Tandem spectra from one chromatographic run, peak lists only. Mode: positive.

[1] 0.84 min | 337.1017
86.9155 | 155; 131.1115 | 26; 182.8905 | 155; 239.0941 | 196; 249.9176 | 31; 267.9916 | 186; 323.9612 | 72; 335.1762 | 150; 337.1053 | 1000

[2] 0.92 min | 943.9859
115.0411 | 783; 165.0837 | 100; 317.2863 | 1000; 671.0638 | 83; 676.9000 | 700; 708.0877 | 317; 731.0660 | 600; 775.0119 | 333; 787.3558 | 667; 812.0582 | 466; 818.3433 | 83; 942.2036 | 333

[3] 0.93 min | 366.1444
128.0620 | 1000; 242.2435 | 675; 303.0974 | 1000; 309.1111 | 975; 329.0068 | 1000; 349.7947 | 850; 356.8204 | 800

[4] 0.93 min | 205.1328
118.0643 | 843; 118.9462 | 216; 130.0653 | 461; 136.0734 | 333; 139.9854 | 637; 144.0005 | 363; 144.0766 | 431; 146.0667 | 480; 147.9320 | 147; 188.0646 | 1000; 189.0681 | 255; 205.1298 | 294

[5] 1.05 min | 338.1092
106.0365 | 704; 185.1367 | 222; 200.9992 | 759; 205.0830 | 1000; 209.0784 | 852; 303.8773 | 630; 313.2045 | 889; 316.0499 | 500

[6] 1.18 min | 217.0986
165.0863 | 852; 174.1240 | 667; 196.1279 | 1000; 198.8003 | 185; 206.0392 | 759

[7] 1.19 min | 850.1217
162.1396 | 52; 277.9518 | 500; 300.8869 | 312; 337.1178 | 281; 509.9209 | 396; 520.8463 | 52; 547.5154 | 260; 556.4937 | 135; 592.9928 | 177; 641.3090 | 542; 657.3250 | 62; 670.9893 | 240; 690.0333 | 281; 695.8068 | 458; 697.0043 | 396; 708.9780 | 52; 730.9695 | 260; 739.7589 | 52; 754.8107 | 271; 760.6180 | 396; 785.9159 | 177; 808.0017 | 1000; 808.0581 | 531; 808.9977 | 458

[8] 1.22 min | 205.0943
105.9363 | 364; 105.9875 | 93; 109.1041 | 271; 113.9710 | 403; 115.0578 | 271; 118.0659 | 333; 142.0796 | 279; 144.0818 | 977; 146.0595 | 729; 159.1039 | 333; 166.9714 | 620; 178.1177 | 302; 186.9587 | 194; 187.0022 | 419; 187.8660 | 426; 188.0690 | 1000; 188.8083 | 171; 188.9396 | 116; 189.0739 | 264; 190.9558 | 341; 203.1497 | 225; 205.0981 | 349

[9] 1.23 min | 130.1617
113.0722 | 465; 113.9657 | 1000; 130.1605 | 525

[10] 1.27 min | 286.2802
151.0099 | 830; 151.1494 | 1000; 240.2370 | 1000; 241.1016 | 617; 248.9335 | 425; 267.0408 | 808; 274.0497 | 106; 283.2022 | 788

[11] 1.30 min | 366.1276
180.9147 | 750; 273.3351 | 114; 285.2826 | 977; 307.2659 | 1000; 318.0912 | 932; 325.0186 | 614; 349.1469 | 932; 350.7628 | 636; 351.0984 | 591; 363.7712 | 636

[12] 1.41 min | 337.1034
152.8650 | 207; 223.1359 | 141; 224.2134 | 185; 233.0853 | 261; 247.9898 | 234; 263.8344 | 54; 272.9444 | 353; 283.8698 | 212; 286.8520 | 163; 303.0250 | 158; 310.7829 | 163; 311.0567 | 293; 312.0016 | 174; 333.8590 | 103; 335.1768 | 120; 335.2314 | 228; 337.1041 | 1000

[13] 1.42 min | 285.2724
100.0789 | 411; 103.0757 | 1000; 111.0816 | 355; 111.1238 | 622; 117.0654 | 511; 123.1197 | 411; 130.0360 | 300; 130.9979 | 456; 177.1591 | 444; 181.1562 | 578; 185.1643 | 489; 189.0000 | 311; 205.1947 | 533; 206.1995 | 411; 209.1912 | 389; 216.2127 | 367; 221.2224 | 400; 224.0883 | 244; 224.2254 | 111; 225.1055 | 222; 228.8928 | 367; 232.1383 | 400; 263.0044 | 433; 264.1223 | 178; 265.0191 | 422; 265.9206 | 267; 266.7066 | 322; 283.1460 | 789

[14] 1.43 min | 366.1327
121.9784 | 106; 188.0708 | 541; 199.9288 | 541; 233.0702 | 388; 233.1583 | 365; 250.8723 | 447; 291.8696 | 482; 310.0817 | 388; 312.8320 | 271; 319.1402 | 341; 352.4096 | 71; 366.1332 | 1000

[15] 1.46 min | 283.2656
91.0553 | 772; 137.1413 | 947; 145.1206 | 877; 162.9504 | 88; 168.1075 | 386; 170.1004 | 263; 201.1774 | 684; 205.0692 | 895; 215.1982 | 754; 221.0803 | 298; 224.2015 | 579; 242.9754 | 667; 244.9900 | 649; 253.0901 | 702; 262.9461 | 1000; 264.8829 | 158; 265.2458 | 579; 267.2691 | 912; 269.1368 | 597; 281.1733 | 719

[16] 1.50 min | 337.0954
125.1329 | 788; 225.0604 | 681; 225.1082 | 638; 278.9881 | 128; 297.0434 | 447; 298.9709 | 957; 314.1463 | 681; 321.0267 | 1000; 335.0490 | 937; 335.1255 | 979; 335.3332 | 724

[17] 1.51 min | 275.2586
168.9342 | 367; 197.0516 | 389; 211.0200 | 467; 230.9175 | 389; 238.1626 | 478; 257.0027 | 389; 257.2499 | 1000

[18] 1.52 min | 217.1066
147.0401 | 229; 151.9337 | 333; 158.9131 | 248; 176.9323 | 235; 181.1400 | 294; 197.0153 | 281; 199.1807 | 268; 215.0901 | 163; 217.1041 | 1000

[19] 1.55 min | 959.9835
114.0826 | 106; 119.1526 | 128; 132.1049 | 638; 249.0659 | 702; 413.8468 | 468; 489.7691 | 617; 654.9089 | 404; 666.8304 | 724; 731.5915 | 106; 779.9741 | 681; 790.6047 | 213; 804.1493 | 319; 827.8285 | 745; 834.9216 | 106; 847.1641 | 1000; 855.3141 | 106; 859.8808 | 724; 871.1525 | 468; 871.5049 | 596; 872.7687 | 490; 919.4337 | 766; 919.7415 | 872; 957.9967 | 724

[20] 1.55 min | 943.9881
233.0882 | 39; 246.2595 | 134; 260.8830 | 39; 263.9540 | 213; 428.9511 | 236; 555.8791 | 268; 588.8115 | 283; 632.8947 | 346; 673.6164 | 331; 686.2797 | 228; 717.1046 | 126; 786.3014 | 331; 786.7256 | 276; 925.0549 | 213; 942.3755 | 118; 943.9919 | 1000

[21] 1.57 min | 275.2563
102.0517 | 228; 227.9813 | 374; 231.0841 | 366; 232.9820 | 219; 234.9517 | 260; 236.9144 | 358; 255.0571 | 390; 257.2436 | 1000; 260.1201 | 211

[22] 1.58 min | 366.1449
141.0591 | 782; 212.0536 | 418; 212.1235 | 1000; 223.0705 | 691; 232.9729 | 782; 265.1324 | 636; 283.2297 | 382; 344.1821 | 782; 364.2506 | 618; 366.1448 | 600

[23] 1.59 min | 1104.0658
183.1003 | 1000; 184.1068 | 500; 295.8100 | 56; 312.1282 | 56; 398.3418 | 344; 494.4670 | 133; 495.0603 | 222; 670.6548 | 56; 693.6827 | 311; 795.4980 | 378; 900.7607 | 222; 943.9874 | 344; 995.9172 | 456; 1022.6697 | 378

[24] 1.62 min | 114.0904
78.0508 | 245; 112.0531 | 168; 114.0914 | 1000

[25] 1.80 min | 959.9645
457.1843 | 805; 616.1676 | 975; 672.2428 | 146; 697.7711 | 659; 741.7119 | 488; 782.9282 | 1000; 829.5987 | 902; 934.8142 | 536; 957.9521 | 975

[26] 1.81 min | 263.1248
107.0886 | 198; 118.9810 | 36; 202.1552 | 240; 215.0288 | 162; 261.1089 | 1000; 261.1375 | 186; 263.1286 | 251

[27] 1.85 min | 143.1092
97.9694 | 86; 101.0908 | 352; 108.9087 | 86; 124.0421 | 571; 125.0967 | 1000; 141.0896 | 400

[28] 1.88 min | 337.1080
159.1238 | 313; 174.1239 | 51; 225.1066 | 293; 243.1586 | 364; 297.9804 | 121; 304.1829 | 121; 315.3394 | 232; 337.1049 | 1000

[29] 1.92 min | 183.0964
97.9657 | 953; 98.9590 | 351; 99.9733 | 297; 112.9566 | 209; 113.9626 | 297; 140.9527 | 236; 141.9599 | 1000; 145.9297 | 263; 156.1429 | 223; 159.9647 | 324; 160.9798 | 344; 163.1054 | 480; 181.0756 | 230; 183.0984 | 771

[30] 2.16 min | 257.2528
103.0752 | 344; 107.0844 | 422; 114.9376 | 39; 149.1289 | 328; 164.8946 | 242; 169.0144 | 180; 201.1969 | 320; 209.1880 | 359; 216.9534 | 250; 219.0280 | 281; 237.2205 | 375; 238.1011 | 289; 239.1481 | 359; 255.2666 | 242; 257.2490 | 1000

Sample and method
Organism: Homo sapiens
MS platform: maXis
Preparation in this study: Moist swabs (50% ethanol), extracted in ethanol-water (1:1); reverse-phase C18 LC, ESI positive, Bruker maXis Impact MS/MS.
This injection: method: electrospray ionization (positive), C18 reverse phase, maXis Impact; extract: ethanol-water (1:1); material: skin swab; clinical group: healthy
Study: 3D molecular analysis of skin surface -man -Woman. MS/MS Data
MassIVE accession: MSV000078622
